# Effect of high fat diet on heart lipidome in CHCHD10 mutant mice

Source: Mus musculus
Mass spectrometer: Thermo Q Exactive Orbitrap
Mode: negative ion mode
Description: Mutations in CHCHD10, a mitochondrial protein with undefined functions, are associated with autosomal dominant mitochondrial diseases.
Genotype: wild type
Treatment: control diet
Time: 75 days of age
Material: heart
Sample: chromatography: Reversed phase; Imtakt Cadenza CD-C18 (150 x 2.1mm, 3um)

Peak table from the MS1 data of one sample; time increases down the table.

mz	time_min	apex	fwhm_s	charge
509.0270	2.00	2.8e5	8	1
259.9402	2.00	2.7e5	9	-
456.0035	2.00	2.6e5	6	-
343.0038	2.00	2.6e5	7	-
684.0041	2.00	2.4e5	5	-
680.0739	2.00	2.4e5	5	-
718.0302	2.00	2.4e5	5	-
565.0444	2.00	2.3e5	5	-
347.1131	2.00	2.3e5	7	-
743.9428	2.00	2.3e5	6	-
630.1222	2.00	2.2e5	6	-
514.0055	2.00	2.2e5	6	-
662.0227	2.00	2.2e5	7	-
471.9871	2.00	1.9e5	6	-
376.9944	2.00	1.8e5	6	-
547.0081	2.00	1.8e5	12	-
846.9749	2.00	1.8e5	6	-
310.1260	2.00	1.8e5	9	-
396.0188	2.00	1.8e5	5	-
334.0761	2.00	1.6e5	6	-
403.0477	2.00	1.6e5	7	-
406.9376	2.00	1.6e5	5	-
533.9113	2.00	1.6e5	7	-
295.0300	2.00	1.5e5	8	-
584.9641	2.00	1.4e5	6	-
906.9135	2.00	1.4e5	5	-
583.0962	2.00	1.3e5	5	-
527.0884	2.00	1.3e5	6	-
454.9017	2.00	1.3e5	8	-
601.8988	2.00	1.2e5	7	-
376.0086	2.00	1.2e5	7	-
613.0185	2.00	1.2e5	3	-
435.1247	2.00	1.2e5	8	-
315.0717	2.00	1.2e5	6	-
884.9313	2.00	1.1e5	5	-
269.0548	2.00	1.1e5	8	-
520.0603	2.00	6.9e4	8	-
422.9117	2.00	6.6e4	6	-
391.1047	2.01	5.6e5	8	-
436.0984	2.01	4.7e5	7	-
